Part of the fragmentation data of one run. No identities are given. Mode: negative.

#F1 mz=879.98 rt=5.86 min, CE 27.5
[281.29[3] 487.14[8] 522.21[5] 540.32[3] 568.39[11] 663.48[4] 714.47[8] 715.51[23] 716.48[100] 717.46[20] 718.53[4] 731.42[8] 732.38[4] 745.68[6] 746.66[7] 757.40[3] 790.68[3] 802.57[8] 816.44[16] 822.20[4] 832.61[3] 847.54[6] 860.16[5] 869.08[16]]

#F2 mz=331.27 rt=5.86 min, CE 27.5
[313.35[100] 314.29[14]]

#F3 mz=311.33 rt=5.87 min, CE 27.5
[184.04[5] 293.30[100] 294.17[21] 311.29[35]]

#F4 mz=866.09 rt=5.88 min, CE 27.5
[285.28[3] 578.21[8] 717.49[4] 719.48[34] 743.67[7] 745.39[33] 746.40[13] 789.94[6] 790.62[8] 791.57[6] 798.50[4] 802.60[4] 803.57[7] 804.42[100] 806.30[4] 811.46[3] 814.70[5] 837.89[7] 852.38[4]]

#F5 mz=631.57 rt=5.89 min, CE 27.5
[253.23[34] 273.17[3] 274.34[13] 277.16[16] 279.19[6] 280.34[10] 281.24[7] 282.35[7] 283.35[12] 291.13[4] 292.25[4] 301.07[5] 303.31[8] 347.24[6] 365.16[100] 366.38[16] 392.96[8] 422.51[6] 556.56[5] 557.93[4] 570.47[40] 571.35[6] 588.45[28] 589.42[11] 599.69[5] 612.64[17] 613.56[9] 614.62[13]]

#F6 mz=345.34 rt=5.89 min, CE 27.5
[313.36[100] 314.27[14] 331.34[3]]

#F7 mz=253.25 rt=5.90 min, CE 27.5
[127.12[1] 209.07[1] 217.12[1] 225.10[1] 235.20[20] 236.24[2] 253.14[100]]

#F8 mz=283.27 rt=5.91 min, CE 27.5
[109.11[3] 135.12[10] 156.98[2] 159.26[6] 174.16[20] 186.94[4] 199.05[15] 239.20[3] 253.02[3] 255.09[8] 256.23[3] 264.29[11] 265.28[69] 266.37[13] 283.23[100]]

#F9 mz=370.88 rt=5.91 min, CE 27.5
[227.11[9] 253.17[34] 256.15[8] 286.24[6] 295.29[7] 296.20[10] 298.21[7] 309.16[9] 311.24[11] 312.11[22] 313.23[32] 313.87[6] 323.47[8] 324.33[7] 325.34[13] 326.26[16] 327.29[23] 328.22[13] 337.64[10] 339.14[7] 351.31[20] 352.32[27] 353.27[100] 354.33[90] 355.31[16] 356.22[9] 369.38[14] 370.97[7]]

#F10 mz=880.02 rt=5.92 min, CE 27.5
[282.21[6] 553.26[15] 714.48[6] 715.89[37] 716.64[100] 717.52[9] 731.39[24] 743.52[27] 744.84[25] 746.12[19] 746.80[9] 750.26[10] 757.61[8] 758.99[9] 789.82[15] 802.62[9] 804.42[13] 816.49[99] 817.47[6] 818.63[13] 825.54[8] 828.74[9] 831.55[14] 832.45[26] 834.46[7] 861.97[17] 870.33[16] 871.26[9]]

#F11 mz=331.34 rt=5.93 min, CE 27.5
[313.32[100] 314.25[15]]

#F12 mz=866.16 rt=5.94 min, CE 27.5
[718.85[4] 719.56[34] 745.45[34] 746.52[13] 789.46[7] 790.58[3] 803.85[12] 804.55[100]]

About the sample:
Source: Rattus norvegicus
Acquired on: Thermo Q Exactive Orbitrap
Sample: method: negative mode, reversed phase C18-PFP; material: brain tissue; chromatography: Reversed phase; ACE Excel 2 C18-PFP (100 x 2.1mm, 2um)
Study: Cocaine administration and withdrawal
